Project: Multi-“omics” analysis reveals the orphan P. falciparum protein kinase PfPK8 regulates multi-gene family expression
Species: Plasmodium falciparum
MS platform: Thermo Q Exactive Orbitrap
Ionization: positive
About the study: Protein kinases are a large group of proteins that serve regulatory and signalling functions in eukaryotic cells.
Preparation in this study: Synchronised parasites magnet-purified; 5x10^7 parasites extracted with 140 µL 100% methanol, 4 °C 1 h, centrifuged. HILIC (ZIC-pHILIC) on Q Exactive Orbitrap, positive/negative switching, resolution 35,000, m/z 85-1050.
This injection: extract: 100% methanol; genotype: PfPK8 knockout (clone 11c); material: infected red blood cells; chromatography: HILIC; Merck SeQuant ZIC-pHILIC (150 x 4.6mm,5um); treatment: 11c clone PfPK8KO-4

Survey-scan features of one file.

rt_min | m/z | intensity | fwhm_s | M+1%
23.74 | 175.094 | 1.9e5 | 7 | -
23.78 | 175.103 | 6.8e5 | 11 | 5
23.78 | 175.140 | 2.8e5 | 5 | -
23.79 | 175.106 | 4.9e5 | 7 | -
25.20 | 141.051 | 1.6e5 | 115 | 12
25.33 | 97.991 | 1.3e5 | 136 | -
25.83 | 186.944 | 1.5e5 | 11 | 14
25.87 | 217.068 | 2.2e5 | 117 | 9
25.87 | 292.908 | 1.2e5 | 8 | 16
25.89 | 205.068 | 2.2e5 | 25 | -
25.92 | 413.289 | 2.1e5 | 35 | 12
26.07 | 128.938 | 3.6e5 | 18 | -
26.09 | 413.790 | 1.2e5 | 32 | -
26.10 | 177.091 | 2.1e5 | 783 | -
26.14 | 329.891 | 1.6e5 | 8 | -
26.14 | 476.375 | 1.2e5 | 6 | -
26.15 | 234.077 | 3.3e5 | 26 | -
26.15 | 349.901 | 1.2e5 | 12 | -
26.15 | 687.802 | 1.1e5 | 13 | -
26.17 | 319.903 | 4.0e5 | 17 | -
26.17 | 106.972 | 3.7e5 | 20 | -
26.17 | 381.904 | 3.4e5 | 14 | -
26.17 | 298.922 | 2.0e5 | 19 | -
26.17 | 382.905 | 1.8e5 | 15 | -
26.17 | 706.340 | 1.6e5 | 15 | 94
26.17 | 969.277 | 1.6e5 | 16 | -
26.17 | 128.990 | 1.5e5 | 12 | -
26.17 | 414.362 | 1.4e5 | 7 | -
26.17 | 655.330 | 1.3e5 | 10 | -
26.17 | 677.814 | 1.3e5 | 9 | -
26.18 | 128.966 | 8.8e5 | 6 | -
26.18 | 926.785 | 6.7e5 | 14 | -
26.18 | 297.922 | 3.5e5 | 19 | -
26.18 | 234.892 | 2.9e5 | 15 | -
26.18 | 236.922 | 2.9e5 | 18 | -
26.18 | 528.890 | 2.5e5 | 16 | -
26.18 | 844.775 | 2.2e5 | 14 | -
26.18 | 320.904 | 2.1e5 | 17 | -
26.18 | 748.331 | 1.9e5 | 12 | -
26.18 | 128.972 | 1.9e5 | 6 | -
26.18 | 549.367 | 1.9e5 | 14 | -
26.18 | 466.887 | 1.4e5 | 17 | -
26.18 | 253.932 | 1.3e5 | 14 | -
26.20 | 937.776 | 5.4e5 | 14 | -
26.20 | 760.793 | 4.8e5 | 13 | -
26.20 | 539.847 | 4.4e5 | 15 | -
26.20 | 915.794 | 3.9e5 | 12 | -
26.20 | 717.331 | 3.4e5 | 12 | 121
26.20 | 1074.741 | 3.1e5 | 14 | -
26.20 | 843.305 | 2.9e5 | 13 | -
26.20 | 602.348 | 2.3e5 | 12 | -
26.20 | 453.892 | 2.2e5 | 20 | -
26.20 | 1158.723 | 2.0e5 | 14 | -
26.20 | 340.865 | 1.9e5 | 18 | -
26.20 | 770.313 | 1.7e5 | 13 | 81
26.20 | 697.322 | 1.6e5 | 10 | -
26.20 | 1189.717 | 1.6e5 | 5 | -
26.20 | 896.286 | 1.5e5 | 12 | -
26.20 | 938.276 | 1.5e5 | 12 | -
26.20 | 1053.758 | 1.5e5 | 8 | -
26.20 | 686.832 | 1.5e5 | 12 | -
26.20 | 875.775 | 1.4e5 | 13 | -
26.20 | 718.836 | 1.4e5 | 16 | -
26.20 | 980.267 | 1.4e5 | 11 | -
26.20 | 613.339 | 1.4e5 | 12 | -
26.20 | 269.194 | 1.4e5 | 11 | -
26.20 | 420.868 | 1.1e5 | 8 | -
26.22 | 358.893 | 1.3e6 | 18 | -
26.22 | 601.847 | 1.2e6 | 12 | -
26.22 | 643.838 | 1.0e6 | 12 | 10
26.22 | 592.830 | 9.6e5 | 12 | -
26.22 | 811.803 | 7.5e5 | 12 | 16
26.22 | 789.821 | 5.6e5 | 15 | -
26.22 | 990.758 | 4.8e5 | 12 | -
26.22 | 393.863 | 3.6e5 | 16 | -
26.22 | 398.886 | 3.6e5 | 16 | -
26.22 | 1063.750 | 2.8e5 | 13 | -
26.22 | 541.819 | 2.4e5 | 10 | -
26.22 | 580.367 | 2.3e5 | 10 | 78
26.22 | 622.358 | 2.2e5 | 15 | -
26.22 | 999.774 | 1.9e5 | 16 | -
26.22 | 749.802 | 1.8e5 | 15 | -
26.22 | 88.979 | 1.8e5 | 11 | -
26.22 | 832.313 | 1.5e5 | 14 | 77
26.22 | 173.079 | 1.4e5 | 46 | -
26.22 | 395.215 | 1.4e5 | 7 | -
26.22 | 1001.747 | 1.4e5 | 5 | -
26.22 | 273.146 | 1.4e5 | 8 | -
26.22 | 1012.740 | 1.3e5 | 17 | -
26.22 | 518.367 | 1.3e5 | 7 | -
26.22 | 739.313 | 1.1e5 | 12 | -
26.23 | 738.812 | 1.3e6 | 15 | 14
26.23 | 968.777 | 1.3e6 | 14 | 18
26.23 | 758.821 | 1.3e6 | 14 | -
26.23 | 579.865 | 1.1e6 | 16 | 16
26.23 | 862.812 | 1.1e6 | 15 | 18
26.23 | 530.828 | 1.0e6 | 15 | 5
26.23 | 537.874 | 9.0e5 | 16 | -
26.23 | 946.795 | 8.8e5 | 12 | 14
26.23 | 475.874 | 8.6e5 | 15 | -
